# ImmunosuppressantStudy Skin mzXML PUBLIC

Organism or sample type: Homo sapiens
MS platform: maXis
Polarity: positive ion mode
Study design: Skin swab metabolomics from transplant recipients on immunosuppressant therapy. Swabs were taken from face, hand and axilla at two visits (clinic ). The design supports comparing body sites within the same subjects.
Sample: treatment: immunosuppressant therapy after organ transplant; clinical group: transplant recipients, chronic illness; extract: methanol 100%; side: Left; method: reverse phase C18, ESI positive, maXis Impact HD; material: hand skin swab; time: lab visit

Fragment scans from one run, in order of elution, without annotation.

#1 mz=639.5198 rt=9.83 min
Strong	637.5385, 639.5232
Weak	255.2334, 327.1927

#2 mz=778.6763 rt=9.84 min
Strong	255.2324, 269.2484, 283.2641, 284.2672
Weak	227.2018, 256.2365, 270.2514, 297.2802, 311.2971, 778.6738

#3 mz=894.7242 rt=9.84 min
Strong	253.2163, 281.2483, 282.2536, 894.7215
Weak	133.0850, 267.2321, 283.2581, 295.2643, 838.6436, 891.6784

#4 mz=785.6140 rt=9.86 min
Strong	783.6337, 785.6170
Weak	255.2320, 256.2366, 257.2373, 270.2523, 307.2644, 782.6203

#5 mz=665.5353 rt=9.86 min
Strong	663.5557, 665.5336
Weak	181.1244, 203.1290, 281.2498, 282.2490, 283.2035, 309.2971, 311.2940, 351.2310

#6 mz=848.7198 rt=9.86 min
Strong	281.2484, 295.2638, 309.2799, 310.2844
Weak	219.2121, 267.2353, 282.2516, 296.2661, 311.2942, 848.7194

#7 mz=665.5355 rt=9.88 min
Strong	663.5560, 665.5350
Weak	135.1204, 153.0890, 281.2482, 282.2518, 283.2521, 311.2903, 551.3140, 663.4730

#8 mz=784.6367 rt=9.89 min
Strong	784.6374
Weak	233.1739, 269.2472, 283.2620, 284.2687, 285.2722, 307.2650, 389.2461, 781.6077, 782.6072

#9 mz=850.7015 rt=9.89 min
Strong	267.2318, 281.2484, 282.2518, 295.2627, 309.2793, 850.7037
Weak	177.1131, 219.2103, 253.2164, 310.2831

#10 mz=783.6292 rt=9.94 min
Strong	781.6025, 783.6316
Weak	115.0786, 124.0884, 189.0894, 385.2188, 409.7527, 707.1309, 737.5032, 782.0093

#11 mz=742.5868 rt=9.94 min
Strong	307.2671, 739.6075, 742.5866
Weak	181.0625, 348.9340, 352.8995, 401.2373, 429.2626, 726.6939, 740.6124
